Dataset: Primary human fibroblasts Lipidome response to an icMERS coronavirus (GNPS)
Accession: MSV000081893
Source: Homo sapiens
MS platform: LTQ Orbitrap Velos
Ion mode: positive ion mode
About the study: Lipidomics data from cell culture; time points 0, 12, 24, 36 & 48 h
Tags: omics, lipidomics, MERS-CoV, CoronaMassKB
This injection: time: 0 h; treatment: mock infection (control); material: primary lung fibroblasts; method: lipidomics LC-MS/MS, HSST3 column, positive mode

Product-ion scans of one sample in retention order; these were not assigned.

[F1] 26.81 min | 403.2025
347.167;100
385.361;12
347.783;8
329.141;7
291.167;5

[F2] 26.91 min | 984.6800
227.120;100
967.711;42
199.092;22
966.806;8
337.300;6
359.293;5
487.424;4
459.432;4

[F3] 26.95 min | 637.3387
353.187;100
637.342;97
581.286;84
525.224;22
581.209;19
165.031;14
297.124;12
525.161;10
241.062;7
393.085;7

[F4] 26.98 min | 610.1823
355.069;100
285.009;93
221.084;52
299.061;48
149.044;42
281.050;31
239.094;30
400.983;24
344.975;16
418.994;16
266.998;15
167.055;11
225.042;7
415.035;7
309.277;4
326.965;4

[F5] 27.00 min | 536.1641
299.061;100
281.050;67
149.044;53
415.035;47
344.975;21
359.027;15
167.055;14
341.017;10
221.084;10
223.063;9
326.965;6
239.094;5
147.065;4

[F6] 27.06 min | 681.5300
594.476;100
673.018;44
673.687;15
546.959;11
663.719;10
341.385;4

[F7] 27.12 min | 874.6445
857.686;100
311.276;70
689.701;20
856.710;9
443.392;7

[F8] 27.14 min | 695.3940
637.449;100
594.565;22
677.542;10
635.603;6
636.820;5

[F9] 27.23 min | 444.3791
427.363;100
426.349;67
318.243;50
311.349;22
435.827;19
384.242;17
409.266;14
388.343;11
386.419;10
370.382;10
345.349;8
408.331;6
359.160;6
224.181;5
387.300;5
367.246;5
416.405;5
312.259;5
307.359;5
398.411;5
223.208;4
399.317;4

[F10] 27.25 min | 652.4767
171.137;100
227.200;99
199.168;50
309.278;30
594.425;24
510.367;15

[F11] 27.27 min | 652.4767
597.364;100
594.524;65
227.237;40
171.134;20
635.477;19
199.169;14
634.552;13
621.497;8
447.326;6
309.298;6
367.247;6
541.372;5
571.581;4
593.843;4
385.305;4

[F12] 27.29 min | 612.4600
595.452;100
357.081;20
355.076;10
356.058;8

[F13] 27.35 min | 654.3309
637.344;100
597.359;10
598.367;9
595.540;4
582.484;4

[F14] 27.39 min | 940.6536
227.178;100
566.199;57
199.118;43
923.630;41
567.211;7
922.543;6
340.045;6
584.338;6
487.392;4

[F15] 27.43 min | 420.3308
403.304;100
402.455;61
285.232;34
347.087;7
229.195;7
385.284;5
364.220;5

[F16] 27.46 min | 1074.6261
833.593;100
1056.700;60
1057.588;59
549.477;59
1014.392;54
990.258;34
1038.584;34
884.489;29
463.466;29
1012.651;27
989.648;26
726.036;25
317.228;24
835.862;22
987.473;22
509.456;21
848.677;21
792.676;21
969.703;21
1028.935;19
857.778;19
609.506;18

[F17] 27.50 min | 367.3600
349.347;100
331.313;23
151.085;14
165.098;13
123.082;10
193.133;9
109.080;9
207.242;8
137.083;8
307.237;7
125.102;7
323.385;6
179.120;6
311.198;6
191.172;5
350.302;5
225.199;5
233.187;5
111.067;5
205.178;4
95.070;4

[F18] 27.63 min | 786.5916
311.293;100
184.073;32
133.085;11

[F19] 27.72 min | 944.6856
227.195;100
199.155;40
927.767;26
255.203;17
926.699;8
271.253;7
283.245;7
331.180;6
729.688;5

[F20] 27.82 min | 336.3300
319.256;100
318.293;82
301.254;36
180.141;18
166.125;14
111.050;14
152.089;13
222.255;12
178.197;12
220.217;12
234.241;12
192.186;11
138.061;10
208.236;10
236.276;9
206.214;8
276.273;8
224.270;8
194.183;8
238.154;7
240.290;6
262.239;6

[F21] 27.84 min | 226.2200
208.203;100
209.198;67
191.147;32
173.153;32
167.198;12
166.124;6

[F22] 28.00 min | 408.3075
390.328;100
221.133;78
362.282;64
250.177;62
266.140;55
391.356;41
249.111;38
389.352;34
376.437;28
220.223;28
294.242;24
222.225;19
334.284;17
136.032;17
363.300;13
273.324;11
123.092;11
348.358;10
350.408;9
163.175;8
165.063;7
305.178;7

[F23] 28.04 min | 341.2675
324.336;100
282.248;27
117.019;22
300.294;22
230.158;22
229.128;20
268.258;18
325.260;17
306.371;12
299.302;10
297.298;9
286.354;8
295.364;6
281.306;6
296.352;6
118.016;5
95.097;5
283.222;4

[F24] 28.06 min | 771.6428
753.581;100
754.649;91
699.798;49
739.583;43
673.632;42
711.543;41
736.573;36
713.738;34
630.534;33
735.466;32
422.945;30
698.967;25
489.311;25
651.614;21
184.102;19
752.824;19
433.138;18
385.204;18
423.836;18
487.235;18
571.347;17
692.568;17

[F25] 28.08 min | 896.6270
227.186;100
199.133;56
879.701;29
879.080;7
487.346;5
459.375;5

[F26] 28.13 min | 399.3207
299.170;100
255.175;39
381.347;38
382.324;32
343.187;24
273.156;12
199.064;12
353.404;7
311.322;7
287.226;6
371.382;6
149.077;6
128.974;5
339.384;4

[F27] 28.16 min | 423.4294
405.387;100
140.071;98
377.352;12
406.419;12
349.336;11
367.350;10
387.468;8
301.290;5

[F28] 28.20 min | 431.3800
98.984;100
431.379;43
208.952;39
210.949;20
312.296;18
361.025;14
343.013;8
413.076;6
320.919;6
123.116;5
123.080;4

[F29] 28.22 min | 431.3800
320.955;100
244.213;87
413.385;79
228.224;49
318.973;37
343.065;24
173.174;21
208.961;18
227.232;17
163.130;14
414.319;12
375.345;12
198.188;9
321.906;8
305.342;8
193.206;8
341.224;7
191.194;7
403.378;7
371.360;7
211.097;7
311.320;6

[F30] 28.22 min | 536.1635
299.061;100
281.050;64
149.044;64
344.975;33
167.055;17
415.035;16
359.027;13
221.084;12
225.042;9
223.063;9
326.964;8
341.017;7
239.094;7
147.065;5

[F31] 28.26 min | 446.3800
430.261;100
429.323;53
428.431;50
373.332;27
320.284;15
427.731;11
411.349;10
390.412;10
317.368;9
388.455;8
341.185;7
371.400;5
342.195;5
410.435;5
301.364;5
414.423;4
418.479;4
167.148;4

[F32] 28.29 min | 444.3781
426.443;100
427.335;67
311.386;55
224.056;48
388.345;46
223.204;37
257.227;27
285.293;19
297.273;17
386.425;14
325.374;12
416.449;11
165.119;10
385.239;10
318.306;9
384.378;9
399.396;8
381.276;7
201.220;6
212.191;6
338.928;6
382.188;6

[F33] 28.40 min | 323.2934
109.101;100
123.116;98
323.291;76
137.132;75
95.085;72
113.059;70
151.148;63
305.283;50
155.106;37
97.101;34
165.163;33
137.096;30
277.288;29
127.075;28
123.080;28
111.117;27
151.111;27
179.179;24
141.091;23
183.137;23
179.143;23
165.127;21

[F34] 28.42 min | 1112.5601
309.278;100
213.148;44
199.131;13
1040.699;8
245.897;8
480.312;7
912.693;6
605.917;6
452.900;5
194.961;5
95.982;5
588.333;5
420.323;5
633.564;5
157.860;4

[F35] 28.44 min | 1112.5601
309.269;100
1063.776;37
1096.001;19
1031.934;18
1048.943;15
969.103;11
1095.121;11
331.176;11
1066.813;8
795.623;6
701.207;6
1025.641;6
551.592;6
862.880;6
991.593;5
485.301;5
1080.288;5
493.486;5
924.620;5
828.434;5
393.410;4
926.895;4

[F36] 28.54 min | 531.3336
475.259;100
309.160;15
446.359;13
419.199;8
441.253;7
377.302;5

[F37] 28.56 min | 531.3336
475.278;100
513.428;25
446.363;12
473.497;7
441.352;6
471.439;5
514.370;5

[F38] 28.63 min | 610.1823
355.069;100
285.009;94
221.084;55
149.044;44
299.061;43
307.188;40
239.094;32
281.050;29
400.983;26
306.180;24
171.137;20
227.200;19
418.994;16
344.975;15
266.998;15
222.123;13
228.203;12
167.055;10
172.141;10
526.362;9
415.035;8
225.042;7

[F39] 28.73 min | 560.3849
542.511;100
543.396;97
473.280;46
541.482;39
551.545;26
502.483;19
421.329;18
525.430;17
474.951;12
500.695;11
461.269;9
483.546;8
524.697;8
528.417;8
355.217;8
501.530;8
514.480;7
448.468;7
498.723;7
516.372;7
499.562;6
292.138;6

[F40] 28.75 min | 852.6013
227.140;100
199.105;60
835.637;30
834.788;6
487.303;4
459.321;4

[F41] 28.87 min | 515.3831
497.392;100
459.337;76
498.454;43
473.324;20
403.345;14
457.367;14
455.418;14
427.492;9
471.347;9
483.460;8
479.448;7
441.281;6
413.363;6
383.379;6
389.289;6
415.655;5
329.319;5
430.358;5
197.128;5
371.271;5
458.153;5
469.529;5

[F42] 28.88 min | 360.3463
191.106;100
192.109;37
342.278;32
304.079;7
115.075;7
297.335;5

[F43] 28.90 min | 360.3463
305.131;100
115.094;75
343.292;22
342.263;21
307.167;16
97.044;12
319.149;10
263.035;9
191.209;8
192.211;4

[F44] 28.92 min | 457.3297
331.166;100
195.114;15
439.359;9
401.250;4

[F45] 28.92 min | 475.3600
419.224;100
363.161;68
362.158;46
418.220;27
475.365;15
307.098;12
306.096;12
417.368;8
363.248;8
361.155;7
195.137;5
305.092;5
320.111;4
321.114;4
365.177;4

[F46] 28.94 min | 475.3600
458.417;100
419.295;80
418.343;34
457.558;10
417.379;5

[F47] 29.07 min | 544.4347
527.351;100
526.286;71
430.342;25
512.572;19
509.442;18
486.454;18
355.398;17
431.484;16
484.503;13
472.368;9
485.346;8
502.544;8
487.421;7
390.395;7
429.384;7
413.407;7
491.462;6
278.299;6
383.367;6
535.786;6
488.393;6
527.989;6

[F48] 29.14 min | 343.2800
325.329;100
283.318;53
149.059;8
282.313;7
255.120;6
325.259;6
299.313;5
183.064;5
135.080;4

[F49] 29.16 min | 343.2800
325.330;100
231.168;60
119.015;23
326.096;11
283.304;9
287.290;6
101.098;5

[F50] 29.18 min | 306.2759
288.182;100
264.144;31
289.221;28
166.210;26
250.219;24
248.274;17
206.155;16
242.941;13
270.310;12
287.252;12
171.171;10
180.146;10
109.090;10
190.208;10
194.191;8
246.224;8
144.104;7
234.243;7
207.204;7
220.186;7
225.257;6
202.869;6

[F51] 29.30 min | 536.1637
299.061;100
281.050;66
149.044;60
415.035;36
344.975;25
359.027;15
167.055;13
221.084;12
223.063;10
341.017;9
326.965;7
239.094;6
225.042;5
147.065;4

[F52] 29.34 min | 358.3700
341.243;100
340.343;86
191.111;32
274.285;16
273.211;11
313.195;9
312.298;9
322.273;8
246.183;8
300.308;8
324.292;8
326.185;7
302.256;7
245.283;6
232.144;6
323.242;6
192.041;6
314.387;6
115.052;6
270.299;6
281.194;5
217.134;5

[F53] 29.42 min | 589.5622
306.290;100
571.514;85
311.367;61
502.514;48
531.482;28
529.702;25
572.511;19
557.543;17
543.531;12
573.578;12
530.818;11
458.405;11
553.407;10
505.346;10
527.382;8
309.287;8
533.376;7
441.222;7
554.450;7
489.544;7
503.989;7
447.678;6

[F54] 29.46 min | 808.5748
227.200;100
199.169;95
184.073;12

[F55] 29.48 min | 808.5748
227.182;100
199.132;67
791.649;40
790.984;8
749.627;7
487.454;4

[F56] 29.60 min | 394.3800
376.326;100
377.316;59
336.350;13
352.391;10
358.362;9
362.427;9
109.043;7
348.375;7
123.100;7
151.140;7
349.425;7
310.226;7
359.273;6
334.160;6
337.278;6
192.123;5
350.190;5
142.108;5
333.295;4
335.290;4
234.251;4

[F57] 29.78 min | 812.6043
227.200;100
199.168;99
207.997;32
605.548;9
184.073;7
255.231;6
171.137;6
120.966;5

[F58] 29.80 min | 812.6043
227.164;100
199.140;66
627.641;56
725.632;27
605.633;23
208.008;22
714.687;15
255.238;11
795.631;9
794.740;6
359.338;5
331.344;4
199.820;4

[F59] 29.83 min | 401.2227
345.209;100
383.428;9
311.300;5

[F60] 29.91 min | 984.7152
309.278;100
213.148;53
199.132;14
225.147;11
